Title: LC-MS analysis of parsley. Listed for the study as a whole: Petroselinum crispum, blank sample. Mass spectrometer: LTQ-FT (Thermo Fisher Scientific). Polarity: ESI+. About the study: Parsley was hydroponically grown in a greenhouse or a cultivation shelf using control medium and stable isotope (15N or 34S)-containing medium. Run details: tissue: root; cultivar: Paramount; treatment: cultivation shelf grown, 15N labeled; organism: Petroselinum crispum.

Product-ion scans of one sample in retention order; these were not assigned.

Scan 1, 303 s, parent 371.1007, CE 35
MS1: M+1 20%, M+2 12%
mz,intensity
355.105,100

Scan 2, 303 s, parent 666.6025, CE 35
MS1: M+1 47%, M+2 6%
mz,intensity
243.097,10
257.166,14
295.293,11
313.074,19
324.396,18
328.955,17
390.326,13
408.976,13
425.672,16
447.128,28
473.418,13
479.683,11
485.509,16
528.540,10
530.937,21
547.585,14
550.262,14
553.557,21
554.678,15
561.430,20
567.362,22
585.497,22
595.635,25
599.576,14
602.912,13
603.582,58
610.509,44
620.408,60
621.337,100
630.462,21
632.785,25
634.772,16
638.280,21
647.425,14
648.693,68
649.999,12

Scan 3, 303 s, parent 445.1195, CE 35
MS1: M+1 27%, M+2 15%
mz,intensity
249.168,3
272.182,4
275.326,3
291.717,4
306.757,3
313.359,7
319.201,3
336.282,5
340.230,3
341.231,8
371.133,2
372.080,6
373.118,5
384.705,5
386.295,3
387.287,4
388.202,3
399.416,15
401.398,11
402.099,8
403.346,100
404.394,24
407.665,4
408.867,3
415.289,14
419.895,3
421.327,63
422.221,12
423.215,10
424.307,13
426.388,19
427.428,15
428.978,50
429.990,9
436.490,4
439.147,5

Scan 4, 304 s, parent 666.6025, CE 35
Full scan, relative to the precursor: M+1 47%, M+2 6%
mz,intensity
218.120,5
232.953,3
249.272,4
261.201,7
284.154,7
284.847,6
306.281,8
328.235,3
365.189,5
394.474,3
417.491,4
460.458,3
482.485,5
497.437,4
504.850,9
513.864,4
535.425,4
541.664,3
542.540,3
557.637,5
579.795,3
586.168,3
595.604,4
601.701,5
607.473,3
623.390,11
629.306,14
630.710,4
634.716,3
636.894,5
639.139,5
640.873,5
644.771,6
645.753,100
646.682,9
655.120,3

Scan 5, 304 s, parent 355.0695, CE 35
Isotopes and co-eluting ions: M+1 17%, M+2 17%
mz,intensity
168.161,2
192.045,4
205.261,2
239.295,4
267.065,47
272.330,2
285.213,4
291.295,2
293.365,4
297.287,4
298.245,2
299.170,2
307.100,6
309.069,5
310.258,4
311.154,11
313.307,36
313.985,39
318.382,2
323.237,2
324.137,9
325.033,7
326.392,100
331.103,21
332.047,22
334.375,6
336.333,23
337.194,27
338.317,3
339.087,7
340.346,8
341.240,3
343.352,4
344.050,2
345.829,5
350.765,3

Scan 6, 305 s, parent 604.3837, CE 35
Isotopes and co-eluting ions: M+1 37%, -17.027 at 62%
mz,intensity
177.201,13
207.110,74
263.220,53
317.832,3
321.294,3
475.008,100
531.038,18
559.550,5
560.618,4
568.108,3
583.292,4
586.296,5
587.230,9
592.751,4

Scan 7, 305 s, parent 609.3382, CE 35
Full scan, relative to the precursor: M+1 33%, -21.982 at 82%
mz,intensity
254.837,3
271.138,3
287.086,4
315.378,7
327.215,3
328.146,4
352.409,5
353.237,4
358.360,6
371.136,3
376.343,3
418.358,4
419.921,4
434.964,6
462.751,11
481.971,3
496.313,4
505.561,3
506.570,5
523.353,7
527.208,6
529.801,5
536.372,3
547.063,7
549.817,15
570.807,8
578.700,4
581.905,4
584.991,5
586.078,6
587.352,7
591.270,100
592.230,16
593.973,6
596.508,3
599.761,4

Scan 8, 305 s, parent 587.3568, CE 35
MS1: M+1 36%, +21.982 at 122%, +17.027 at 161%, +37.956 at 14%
mz,intensity
211.167,6
217.242,13
224.078,6
226.232,5
232.890,5
283.005,6
321.394,9
369.367,6
415.694,6
427.684,10
452.032,5
463.138,13
469.380,10
475.307,7
479.456,12
480.728,8
482.328,6
485.841,13
498.748,6
511.234,5
522.234,21
530.371,45
531.589,7
541.006,6
543.518,5
545.768,20
547.139,22
563.306,34
564.481,10
566.583,5
567.934,5
568.950,100
569.786,7
570.605,11
577.529,9
580.615,16

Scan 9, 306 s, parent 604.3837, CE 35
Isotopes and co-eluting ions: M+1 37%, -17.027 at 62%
mz,intensity
207.148,42
207.823,8
221.203,3
263.161,39
264.234,11
265.215,6
282.319,2
301.199,4
329.374,5
351.832,8
353.137,2
475.013,100
476.128,13
485.293,4
512.777,3
524.453,9
529.325,5
531.164,47
531.952,8
540.736,3
547.426,3
558.927,4
561.109,5
563.669,3
570.040,3
573.212,5
576.962,3
581.454,3
586.833,20
587.553,23
588.266,6
590.108,9
591.565,5
594.905,3
595.863,13
596.562,9

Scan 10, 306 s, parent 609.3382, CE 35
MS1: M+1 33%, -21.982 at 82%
mz,intensity
183.214,12
266.022,23
283.061,29
284.335,15
331.268,22
339.306,12
341.400,26
371.393,43
381.100,20
388.084,25
417.223,13
451.805,17
453.254,12
462.376,32
475.407,12
476.809,12
481.466,11
491.175,27
491.908,38
501.400,10
518.263,18
521.077,13
546.724,16
553.680,24
557.014,11
564.385,12
565.518,22
566.965,22
569.456,86
579.438,11
581.739,15
586.823,18
590.795,47
591.528,14
592.669,100
600.760,30

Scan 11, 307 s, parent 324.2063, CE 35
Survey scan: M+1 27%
mz,intensity
212.072,3
268.182,100

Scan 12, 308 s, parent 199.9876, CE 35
mz,intensity
158.899,100

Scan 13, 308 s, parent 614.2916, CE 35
mz,intensity
177.066,38
185.125,24
195.177,38
288.259,20
309.000,35
313.262,12
344.312,13
372.997,48
389.306,23
392.943,18
404.261,18
412.867,29
415.216,46
452.797,24
462.051,76
501.320,49
520.857,11
524.043,40
528.947,29
537.542,17
544.746,44
554.199,33
568.026,93
570.573,46
572.980,18
579.795,65
583.963,19
586.328,67
593.050,67
595.422,37
596.372,100
597.438,21
600.026,29
601.641,68
605.490,60
611.763,27

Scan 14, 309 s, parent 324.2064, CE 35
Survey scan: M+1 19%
mz,intensity
212.077,4
268.170,100

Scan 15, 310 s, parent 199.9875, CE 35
mz,intensity
158.886,100

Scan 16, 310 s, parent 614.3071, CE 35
mz,intensity
220.905,7
264.785,10
284.250,10
309.158,4
346.804,5
350.685,17
367.902,17
385.471,25
425.847,15
439.529,5
454.490,9
459.093,19
464.350,5
483.503,9
509.442,33
553.701,12
554.947,15
558.447,6
567.599,4
568.598,29
569.604,10
570.371,19
578.304,7
590.294,16
592.797,7
593.601,35
595.286,17
596.542,100
597.422,99
605.022,36

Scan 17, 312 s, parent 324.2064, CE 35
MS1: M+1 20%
mz,intensity
212.204,3
268.185,100

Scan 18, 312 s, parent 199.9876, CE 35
mz,intensity
158.873,100

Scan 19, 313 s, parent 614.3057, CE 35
mz,intensity
221.236,13
265.107,11
311.378,10
313.272,13
348.422,10
380.206,23
417.049,10
425.667,29
432.092,10
443.406,17
459.873,15
463.125,36
463.733,28
479.535,12
481.539,24
495.603,10
509.311,22
510.148,22
539.526,14
541.753,19
549.603,27
554.890,12
555.599,54
567.883,34
568.593,19
571.066,24
572.396,33
573.227,9
583.052,21
590.415,46
594.951,48
596.145,100
597.201,19
600.297,33
604.845,12
605.565,31

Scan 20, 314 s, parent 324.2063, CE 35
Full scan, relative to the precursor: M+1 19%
mz,intensity
212.148,3
268.169,100

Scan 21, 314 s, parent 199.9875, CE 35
mz,intensity
158.962,100

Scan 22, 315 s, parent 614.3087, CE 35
mz,intensity
228.256,51
255.977,10
272.100,14
317.201,23
349.432,20
371.307,10
375.404,10
408.356,19
411.655,14
415.462,24
425.428,7
431.956,19
504.030,51
508.006,18
509.505,80
530.565,21
540.066,28
553.046,23
554.529,17
564.076,48
567.918,9
569.608,18
570.585,20
572.928,29
573.900,28
584.925,21
586.331,8
592.391,18
594.210,10
595.356,100
596.311,94
596.953,14
597.563,11
599.943,44
602.529,74
605.914,60

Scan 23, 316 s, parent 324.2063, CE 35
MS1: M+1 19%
mz,intensity
212.059,3
268.172,100

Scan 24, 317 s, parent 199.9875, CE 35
mz,intensity
158.901,100

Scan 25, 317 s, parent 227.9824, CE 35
mz,intensity
186.993,100
210.032,3

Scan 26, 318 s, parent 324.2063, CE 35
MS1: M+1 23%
mz,intensity
212.130,3
268.168,100

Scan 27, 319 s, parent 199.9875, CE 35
mz,intensity
157.974,2
158.906,100

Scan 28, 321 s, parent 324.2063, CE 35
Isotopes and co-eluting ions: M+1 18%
mz,intensity
212.133,3
268.185,100

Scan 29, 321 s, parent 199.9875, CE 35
mz,intensity
158.960,100

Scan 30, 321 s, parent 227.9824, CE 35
mz,intensity
186.917,100
204.991,3

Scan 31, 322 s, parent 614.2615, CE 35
mz,intensity
205.158,7
221.281,14
223.147,13
279.151,13
367.138,21
368.316,7
375.132,12
387.759,10
390.020,9
395.719,23
407.475,8
426.478,7
437.442,10
468.780,15
511.936,16
524.088,20
525.562,10
528.213,19
534.070,20
541.823,17
543.645,10
553.981,9
564.081,16
567.172,17
568.267,8
570.624,21
573.108,8
578.528,11
584.755,100
591.974,38
592.647,24
594.910,29
595.922,35
596.526,51
597.492,11
599.762,13

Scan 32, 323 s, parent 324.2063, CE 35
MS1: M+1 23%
mz,intensity
212.133,3
268.164,100

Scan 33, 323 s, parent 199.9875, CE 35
mz,intensity
158.867,100

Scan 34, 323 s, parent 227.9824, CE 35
mz,intensity
186.965,100
205.110,2

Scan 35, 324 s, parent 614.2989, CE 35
mz,intensity
177.209,6
219.278,16
277.322,38
289.051,14
346.273,22
346.961,6
367.430,22
379.314,18
418.994,6
425.269,15
464.162,31
469.879,36
477.730,4
503.950,23
509.893,5
524.613,19
531.891,9
540.067,10
541.230,7
546.318,28
555.523,11
568.362,46
573.207,26
595.776,73
596.482,100
597.229,9
609.228,58

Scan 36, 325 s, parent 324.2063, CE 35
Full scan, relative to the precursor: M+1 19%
mz,intensity
212.110,3
268.175,100

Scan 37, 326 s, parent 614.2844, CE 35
mz,intensity
232.997,42
271.133,56
281.256,16
303.266,30
399.831,55
412.323,53
478.965,44
498.521,27
505.725,33
522.364,40
525.200,61
543.333,12
546.522,35
568.007,36
577.314,26
582.455,34
593.523,29
595.399,77
596.350,68
597.063,18
600.115,23
601.836,53
602.674,100
604.928,83
610.826,80

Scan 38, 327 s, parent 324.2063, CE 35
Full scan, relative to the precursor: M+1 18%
mz,intensity
212.210,3
268.182,100

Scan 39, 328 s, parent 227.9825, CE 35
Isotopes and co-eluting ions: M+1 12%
mz,intensity
186.965,100
209.887,3

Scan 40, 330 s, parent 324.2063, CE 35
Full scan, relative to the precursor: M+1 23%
mz,intensity
212.069,3
268.213,100
